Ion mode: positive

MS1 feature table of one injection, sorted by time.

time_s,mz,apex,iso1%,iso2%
77,495.013,1.2e1,-,-
77,138.046,6.1e0,-,-
78,396.047,2.4e1,-,-
78,275.998,2.1e1,-,-
78,338.101,1.2e1,-,-
78,116.071,9.0e0,-,-
78,101.025,1.4e1,-,-
78,140.007,8.1e0,-,-
79,356.160,3.3e1,-,-
80,124.042,3.7e1,-,-
80,394.980,1.7e1,-,-
81,139.006,4.4e1,-,-
81,409.020,1.1e1,-,-
81,405.984,7.1e0,-,-
81,393.993,3.9e1,-,-
81,165.054,3.5e1,-,-
81,130.969,1.6e1,-,-
81,264.969,6.2e0,-,-
82,230.989,3.4e1,-,-
82,365.118,1.4e1,-,-
83,453.974,1.3e1,-,-
83,193.934,7.1e0,-,-
83,115.042,1.2e1,-,-
84,158.967,2.7e1,-,-
84,102.088,7.7e0,-,-
85,145.940,5.1e0,-,-
86,113.030,1.7e1,-,-
86,452.997,1.9e1,-,-
87,148.061,3.2e1,-,-
87,104.056,2.9e1,-,-
87,427.042,9.1e0,-,-
88,381.078,5.2e1,-,-
88,118.090,1.5e1,-,-
88,138.054,8.1e0,-,-
89,244.997,1.8e1,-,-
89,113.026,4.6e1,-,-
89,141.017,3.3e1,-,-
89,244.001,2.3e1,-,-
89,307.084,1.3e1,-,-
90,222.063,4.2e1,-,-
90,420.970,2.0e1,-,-
90,193.037,2.0e1,-,-
90,187.034,7.4e0,-,-
90,175.025,3.7e1,-,-
90,296.117,4.5e0,-,-
91,682.921,2.8e1,-,-
91,874.941,2.3e1,78,-
91,347.984,1.4e1,-,-
91,261.058,1.4e1,-,-
91,175.113,1.1e1,-,-
92,130.051,4.0e1,-,-
92,381.083,3.8e1,-,-
92,391.986,2.8e1,-,-
92,133.070,1.1e1,-,-
92,134.044,9.9e0,-,-
92,406.149,3.3e1,-,-
92,589.065,2.2e1,-,-
92,303.984,7.1e0,-,-
94,128.955,1.7e1,-,-
94,114.975,7.1e0,-,-
95,147.083,7.8e0,-,-
95,121.066,6.1e0,-,-
96,494.007,6.1e0,-,-
97,127.039,1.3e1,-,-
97,184.072,6.1e0,-,-
97,229.978,1.6e1,-,-
97,112.968,7.1e0,-,-
97,120.066,5.1e0,-,-
97,113.023,5.1e0,-,-
98,211.966,1.8e1,-,-
98,183.084,7.1e0,-,-
99,104.104,1.9e1,-,-
100,170.087,1.7e1,-,-
100,524.190,9.1e0,-,-
100,364.055,8.1e0,-,-
100,130.968,2.7e1,-,-
101,143.958,2.1e1,-,-
101,113.965,2.7e1,-,-
102,148.062,1.3e1,-,-
102,159.958,5.1e0,-,-
103,128.956,3.8e1,-,-
103,143.962,1.9e1,-,-
104,397.010,5.1e0,-,-
104,127.044,9.1e0,-,-
104,102.017,5.1e0,-,-
105,229.156,1.1e1,-,-
105,229.970,6.1e0,-,-
105,113.970,2.3e1,-,-
107,223.076,6.1e0,-,-
107,121.066,2.0e1,-,-
108,158.964,5.1e1,-,-
108,202.955,7.1e0,-,-
108,696.083,4.3e1,-,-
108,290.574,1.8e1,-,-
108,646.205,1.1e1,-,-
108,117.935,8.1e0,-,-
109,538.140,3.4e1,-,-
109,313.579,2.6e1,-,-
109,278.574,1.3e1,-,-
109,277.070,1.2e1,-,-
109,698.097,1.2e1,-,-
109,385.095,3.9e1,-,-
109,348.539,1.1e1,-,-
110,169.017,1.2e1,-,-
110,145.054,6.1e0,-,-
110,219.137,2.0e1,-,-
110,242.164,6.1e0,-,-
112,205.121,2.2e1,-,-
112,104.108,1.4e1,-,-
112,245.980,1.4e1,-,-
112,115.965,7.1e0,-,-
112,166.063,4.4e1,-,-
112,217.961,3.3e1,-,-
112,308.574,1.4e1,-,-
112,159.029,1.2e1,-,-
112,102.092,5.9e0,-,-
113,269.163,3.9e1,-,-
113,538.130,3.3e1,-,-
113,119.049,3.1e1,-,-
113,143.037,5.1e0,-,-
113,152.059,2.5e1,-,-
113,361.010,2.1e1,-,-
113,213.120,1.8e1,-,-
113,219.055,1.7e1,-,-
114,241.157,4.9e1,-,-
114,316.087,1.6e1,-,-
114,102.097,7.1e0,-,-
115,205.035,2.0e1,-,-
115,111.021,1.0e1,-,-
115,128.953,2.6e1,-,-
115,260.165,2.5e1,-,-
115,169.015,2.0e1,-,-
116,186.959,1.4e1,-,-
116,142.055,1.2e1,-,-
116,116.076,1.2e1,-,-
118,229.160,3.2e1,-,-
118,121.064,1.5e1,-,-
118,158.962,4.7e1,-,-
120,219.134,4.7e1,-,-
120,241.159,4.1e1,-,-
120,130.050,1.1e1,-,-
120,130.970,3.8e1,-,-
120,113.967,3.4e1,-,-
121,233.149,3.1e1,-,-
121,649.230,1.1e1,-,-
121,116.071,3.1e1,-,-
121,258.149,2.5e1,-,-
122,288.205,2.3e1,-,-
122,284.105,4.9e1,-,-
122,304.153,4.4e0,-,-
123,137.053,9.5e0,-,-
123,148.069,8.8e0,-,-
123,275.893,7.1e0,-,-
124,159.972,4.4e0,-,-
125,130.971,4.2e1,-,-
126,128.953,3.0e1,-,-
126,241.155,2.6e1,-,-
127,143.959,1.2e1,-,-
127,236.954,6.1e0,-,-
127,102.093,9.1e0,-,-
127,433.192,5.1e0,-,-
129,385.025,1.4e1,-,-
129,123.042,1.0e1,-,-
130,478.114,4.1e1,-,-
130,145.052,1.0e1,-,-
131,130.968,4.4e1,-,-
131,186.957,3.1e1,-,-
131,570.139,1.5e1,-,-
131,130.049,9.1e0,-,-
131,114.968,1.0e1,-,-
132,115.966,1.0e1,-,-
132,120.085,7.1e0,-,-
132,132.105,1.9e1,-,-
133,112.017,1.0e1,-,-
133,142.966,1.0e1,-,-
133,322.088,7.1e0,-,-
134,128.956,4.8e1,-,-
134,269.107,2.4e1,-,-
134,102.017,5.5e0,-,-
135,186.962,3.9e1,-,-
135,491.201,3.1e1,-,-
135,100.506,9.0e0,-,-
135,291.079,7.1e0,-,-
136,203.144,4.6e1,-,-
136,160.079,4.0e1,-,-
136,143.961,1.1e1,-,-
136,128.953,3.6e1,8,-
137,182.959,5.8e0,-,-
138,356.024,1.7e1,-,-
138,114.970,1.2e1,-,-
138,132.101,9.1e0,-,-
138,109.029,9.1e0,-,-
138,117.962,5.1e0,-,-
139,140.046,1.6e1,-,-
140,283.128,4.7e1,-,-
140,185.986,5.1e0,-,-
141,348.182,1.1e1,-,-
141,115.969,1.1e1,-,-
141,112.020,1.0e1,-,-
141,159.973,9.1e0,-,-
